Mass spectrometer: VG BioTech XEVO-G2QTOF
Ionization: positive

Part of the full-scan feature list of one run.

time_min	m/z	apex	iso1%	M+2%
4.62	366.169	3.5e2	-	-
4.62	290.087	3.2e2	-	-
4.62	451.263	2.2e2	-	-
4.62	314.138	2.1e2	-	-
4.64	451.250	7.8e2	-	-
4.64	573.269	7.2e2	-	-
4.64	423.262	6.2e2	-	-
4.64	130.965	2.6e2	-	-
4.66	810.346	8.5e2	34	23
4.66	568.229	5.4e2	-	-
4.66	101.095	4.9e2	-	-
4.66	605.381	4.7e2	-	-
4.66	587.356	3.6e2	-	-
4.66	483.226	2.1e2	-	-
4.66	145.099	1.6e2	-	-
4.68	83.085	7.3e2	-	-
4.68	567.218	7.1e2	-	-
4.68	329.255	5.6e2	-	-
4.68	235.168	4.6e2	-	-
4.68	503.267	2.2e2	-	-
4.68	173.131	1.6e2	-	-
4.68	584.233	1.3e2	-	-
4.70	143.069	8.5e2	-	-
4.70	585.243	2.8e2	-	-
4.70	425.258	2.5e2	-	-
4.74	267.175	5.2e2	-	-
4.74	495.173	5.0e2	-	-
4.74	640.283	5.0e2	-	-
4.74	736.320	2.1e2	-	-
4.74	503.257	2.0e2	-	-
4.76	133.101	8.4e2	-	-
4.76	421.276	7.8e2	-	-
4.76	765.367	4.9e2	-	-
4.76	147.117	4.6e2	-	-
4.76	365.134	3.3e2	-	-
4.76	251.174	3.3e2	-	-
4.76	403.178	1.7e2	-	-
4.76	85.029	1.3e2	-	-
4.78	311.238	8.7e2	-	-
4.78	989.491	7.9e2	-	-
4.78	330.251	4.0e2	-	-
4.78	425.266	3.8e2	-	-
4.78	109.030	3.0e2	-	-
4.78	253.193	2.9e2	-	-
4.78	139.076	2.9e2	-	-
4.78	604.251	2.6e2	-	-
4.78	455.275	2.2e2	-	-
4.78	145.102	1.8e2	-	-
4.78	800.406	1.5e2	-	-
4.80	592.283	7.8e2	-	-
4.80	271.205	6.2e2	-	-
4.80	123.116	4.3e2	-	-
4.80	422.196	4.0e2	-	-
4.80	555.374	2.8e2	-	-
4.80	339.107	2.6e2	-	-
4.80	95.086	1.9e2	-	-
4.80	309.209	1.8e2	-	-
4.82	440.192	7.1e2	-	-
4.82	122.027	3.9e2	-	-
4.82	621.354	3.6e2	-	-
4.82	586.240	1.8e2	-	-
4.84	787.322	6.9e2	-	-
4.84	788.301	4.3e2	-	-
4.84	495.164	3.9e2	-	-
4.84	722.357	2.9e2	-	-
4.84	603.352	2.8e2	-	-
4.84	237.187	2.8e2	-	-
4.84	251.200	1.7e2	-	-
4.88	329.251	7.7e2	-	-
4.88	235.172	7.1e2	-	-
4.88	432.218	5.1e2	-	-
4.88	191.149	3.2e2	-	-
4.88	423.252	2.8e2	-	-
4.88	109.102	2.4e2	-	-
4.88	185.083	2.2e2	-	-
4.90	119.085	7.1e2	-	-
4.90	469.254	3.5e2	-	-
4.90	253.175	2.1e2	-	-
4.90	161.131	2.0e2	-	-
4.90	363.126	1.9e2	-	-
4.92	547.197	8.1e2	-	-
4.92	588.253	6.6e2	-	-
4.92	425.169	3.3e2	-	-
4.92	785.437	2.8e2	-	-
4.92	133.103	2.7e2	-	-
4.92	167.069	2.1e2	-	-
4.92	155.108	2.1e2	-	-
4.93	782.369	8.3e2	-	-
4.93	989.495	6.5e2	-	-
4.93	127.039	6.3e2	-	-
4.93	487.270	5.1e2	-	-
4.93	585.246	5.0e2	-	-
4.93	827.451	4.5e2	-	-
4.93	163.039	4.3e2	-	-
4.93	722.340	4.2e2	-	-
4.93	309.216	4.1e2	-	-
4.93	145.049	3.7e2	-	-
4.93	485.243	3.6e2	-	-
4.93	547.217	3.5e2	-	-
4.93	444.316	3.0e2	-	-
4.93	299.240	2.9e2	-	-
4.93	483.244	2.0e2	-	-
4.93	163.112	1.6e2	-	-
4.95	1193.557	6.8e2	-	-
4.95	449.222	6.1e2	-	-
4.95	311.236	5.5e2	31	-
4.95	433.234	4.0e2	-	-
4.95	441.261	3.4e2	-	-
4.95	173.133	2.3e2	-	-
4.96	378.662	6.9e2	-	-
4.96	205.073	6.2e2	-	-
4.96	453.256	5.9e2	-	-
4.96	437.265	4.1e2	-	-
4.96	437.279	3.8e2	-	-
4.96	239.181	3.3e2	-	-
4.96	793.343	3.1e2	-	-
4.96	85.027	1.4e2	-	-
4.96	517.240	1.4e2	-	-
5.01	421.189	7.0e2	-	-
5.01	345.242	6.2e2	-	-
5.01	125.096	6.1e2	-	-
5.01	251.180	5.3e2	-	-
5.01	736.321	5.0e2	-	-
5.01	796.359	4.8e2	-	-
5.01	299.165	3.1e2	-	-
5.01	593.252	1.9e2	-	-
5.01	543.229	1.7e2	-	-
5.03	344.150	4.1e2	-	-
5.03	123.080	4.0e2	-	-
5.03	517.332	2.1e2	-	-
5.03	204.184	1.5e2	-	-
5.05	379.337	8.6e2	-	-
5.05	255.209	8.1e2	-	-
5.05	453.261	6.7e2	-	-
5.05	395.326	6.7e2	-	-
5.05	417.242	5.1e2	-	-
5.05	568.246	4.6e2	-	-
5.05	665.404	4.2e2	-	-
5.05	557.388	3.9e2	-	-
5.05	281.229	2.5e2	-	-
5.05	552.218	2.1e2	-	-
5.07	460.314	7.4e2	31	-
5.07	407.260	5.6e2	-	-
5.07	738.351	3.5e2	-	-
5.07	531.214	3.1e2	-	-
5.07	531.194	2.2e2	-	-
5.07	253.201	2.2e2	-	-
5.07	501.256	1.3e2	-	-
5.07	267.206	1.3e2	-	-
5.09	405.280	7.6e2	-	-
5.09	177.055	6.1e2	-	-
5.09	469.262	3.9e2	-	-
5.09	195.137	3.8e2	-	-
5.09	509.192	2.4e2	-	-
5.09	169.978	1.9e2	-	-
5.09	471.288	1.3e2	-	-
5.13	231.049	4.2e2	-	-
5.13	703.331	1.6e2	-	-
5.15	187.096	5.1e2	-	-
5.15	541.202	5.0e2	-	-
5.15	267.178	4.7e2	-	-
5.15	821.337	3.7e2	-	-
5.15	471.267	3.3e2	-	-
5.15	217.157	2.1e2	-	-
5.15	186.954	1.8e2	-	-
5.16	705.345	8.7e2	19	-
5.16	440.282	6.2e2	-	-
5.16	517.315	4.4e2	-	-
5.16	550.216	4.4e2	-	-
5.16	121.101	2.9e2	-	-
5.16	509.182	2.4e2	-	-
5.16	112.019	2.2e2	-	-
5.16	1052.561	2.2e2	-	-
5.16	643.259	1.5e2	-	-
5.16	171.097	1.4e2	-	-
5.16	747.353	1.3e2	-	-
5.17	111.019	7.5e2	-	-
5.17	723.358	4.2e2	-	-
5.17	765.356	3.8e2	-	-
5.17	601.238	2.4e2	-	-
5.17	345.238	1.8e2	-	-
5.19	149.132	8.8e2	-	-
5.19	233.150	2.4e2	-	-
5.19	542.213	1.6e2	-	-
5.21	167.071	1.6e2	-	-
5.25	112.016	3.2e2	-	-
5.25	153.131	1.4e2	-	-
5.27	452.251	7.4e2	-	-
5.27	1106.504	7.3e2	-	-
5.27	1054.486	6.5e2	-	-
5.27	531.206	6.5e2	-	-
5.27	415.221	6.5e2	-	-
5.27	235.168	5.3e2	-	-
5.27	1104.094	2.6e2	-	-
5.27	149.127	1.3e2	-	-
5.30	1051.465	8.5e2	-	-
5.30	568.224	5.1e2	-	-
5.30	449.217	4.2e2	-	-
5.30	535.237	2.2e2	-	-
5.30	167.141	1.8e2	-	-
